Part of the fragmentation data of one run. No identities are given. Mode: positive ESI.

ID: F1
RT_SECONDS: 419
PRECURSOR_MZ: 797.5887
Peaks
184.073 100
185.076 11
625.515 7
749.511 10
786.600 67
787.603 12

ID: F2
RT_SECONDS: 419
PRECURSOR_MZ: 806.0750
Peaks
184.073 37
502.325 9
503.334 6
506.359 9
507.364 5
523.319 2
603.522 2
604.535 3
663.941 3
747.526 2
748.583 2
804.023 2
806.071 100

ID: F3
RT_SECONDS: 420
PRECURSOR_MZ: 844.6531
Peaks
184.073 11
786.599 100
844.650 19

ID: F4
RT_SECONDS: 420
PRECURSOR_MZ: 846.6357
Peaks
184.073 20
185.076 2
787.601 13
788.605 96
846.639 100

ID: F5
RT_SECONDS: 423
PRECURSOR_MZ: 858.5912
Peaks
184.073 1
653.547 2
675.532 12
758.558 1
775.606 1
786.618 1
799.527 13
800.588 1
800.617 1
858.599 100

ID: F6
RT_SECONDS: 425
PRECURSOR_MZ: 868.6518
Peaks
184.073 10
810.599 100
868.642 34

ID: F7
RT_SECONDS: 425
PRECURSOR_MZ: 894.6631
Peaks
184.073 10
720.590 6
836.615 100
876.690 3
894.672 34

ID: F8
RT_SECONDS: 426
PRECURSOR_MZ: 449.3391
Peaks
59.063 50
127.080 3
399.307 5
449.342 100

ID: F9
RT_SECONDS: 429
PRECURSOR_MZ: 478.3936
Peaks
88.074 8
88.112 100

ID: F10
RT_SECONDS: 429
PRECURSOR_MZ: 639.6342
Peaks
88.114 33
264.267 8
454.128 1
510.185 3
516.503 2
534.523 23
552.530 7
566.271 1
604.562 1
621.305 1
622.301 4
622.325 5
622.355 2
622.405 2
622.428 2
637.617 1
639.638 100

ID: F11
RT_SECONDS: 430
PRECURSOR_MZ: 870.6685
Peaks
184.073 10
812.614 100
870.669 19

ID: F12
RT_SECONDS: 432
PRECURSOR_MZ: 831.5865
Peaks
184.074 23
185.077 4
506.295 2
528.333 2
648.582 2
689.457 4
744.586 4
746.582 3
746.622 3
772.503 7
772.544 3
772.615 11
773.627 100
787.611 3
810.588 3
812.584 3
831.595 83

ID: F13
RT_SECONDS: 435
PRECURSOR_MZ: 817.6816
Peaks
184.073 34
465.345 3
758.526 5
759.635 87
799.673 3
817.679 100

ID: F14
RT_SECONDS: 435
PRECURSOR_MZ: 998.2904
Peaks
221.084 1
223.063 2
267.001 2
281.049 5
297.087 2
341.018 6
355.070 16
371.102 18
429.087 13
445.120 12
503.110 6
579.540 2
720.557 4
824.600 1
824.642 2
963.208 1
963.249 10
998.290 100

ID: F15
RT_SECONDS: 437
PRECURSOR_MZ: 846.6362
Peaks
184.073 20
763.607 2
788.615 100
846.642 88

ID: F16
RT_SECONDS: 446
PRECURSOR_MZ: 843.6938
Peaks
184.074 19
784.539 4
785.651 100
786.599 4

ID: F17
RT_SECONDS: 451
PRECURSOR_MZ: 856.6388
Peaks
184.073 14
673.512 1
796.635 6
797.513 2
798.635 57
856.645 100

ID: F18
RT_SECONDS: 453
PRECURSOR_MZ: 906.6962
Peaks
184.074 9
762.592 3
788.610 3
821.662 3
848.652 100
906.692 10

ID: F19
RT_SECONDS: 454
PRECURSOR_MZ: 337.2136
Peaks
59.063 100
245.222 2
279.088 8
337.214 62

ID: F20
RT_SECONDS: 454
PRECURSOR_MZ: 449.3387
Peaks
59.063 46
162.946 3
232.980 2
250.256 2
419.316 16
419.793 1
419.812 7
449.338 100

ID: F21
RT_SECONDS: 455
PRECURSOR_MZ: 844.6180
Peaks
184.072 6
661.560 3
664.609 1
682.640 2
785.539 19
786.604 48
844.620 100

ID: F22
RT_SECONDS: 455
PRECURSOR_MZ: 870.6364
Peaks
184.072 4
665.586 2
687.565 5
810.597 1
811.562 18
811.648 1
812.613 33
812.720 1
870.634 100

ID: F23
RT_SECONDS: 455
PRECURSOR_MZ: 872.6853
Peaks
184.073 14
813.581 2
814.631 100

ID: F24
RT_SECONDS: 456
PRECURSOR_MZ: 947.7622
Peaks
184.073 14
264.266 9
265.274 4
282.279 2
587.592 7
604.601 16
605.607 46
622.613 2
623.613 7
773.649 100
929.709 72

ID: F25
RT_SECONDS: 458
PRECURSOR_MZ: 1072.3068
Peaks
221.082 1
266.999 2
281.051 6
297.082 1
341.016 6
355.069 20
371.100 17
415.035 1
429.089 13
445.119 13
503.106 7
519.143 2
577.129 2
664.454 1
665.465 1
681.477 1
1037.268 14
1072.308 100

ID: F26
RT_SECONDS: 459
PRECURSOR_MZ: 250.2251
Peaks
83.064 3
84.080 2
108.081 2
123.073 1
124.088 34
125.106 4
150.107 4
166.109 2
166.132 53
167.156 4
208.141 3
208.180 49
215.126 4
250.227 100

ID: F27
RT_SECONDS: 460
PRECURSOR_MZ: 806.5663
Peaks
143.153 6
144.156 1
184.073 9
386.291 1
601.510 1
623.489 1
623.513 2
663.441 1
665.583 1
747.500 5
747.613 2
748.622 16
750.556 1
804.022 1
806.571 100

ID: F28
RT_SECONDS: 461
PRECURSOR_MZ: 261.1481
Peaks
98.975 100
99.978 24
139.999 8
149.025 4
158.992 16
159.036 4
160.035 14
200.059 9

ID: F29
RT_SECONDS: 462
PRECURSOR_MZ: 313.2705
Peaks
65.041 4
91.055 85
110.058 4
121.032 4
149.023 100
205.085 28
295.208 9
313.274 49

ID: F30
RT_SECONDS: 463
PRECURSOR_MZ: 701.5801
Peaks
59.062 20
184.073 100
315.188 12
369.354 12

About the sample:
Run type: pooled QC
Method: QTOF positive mode
Study: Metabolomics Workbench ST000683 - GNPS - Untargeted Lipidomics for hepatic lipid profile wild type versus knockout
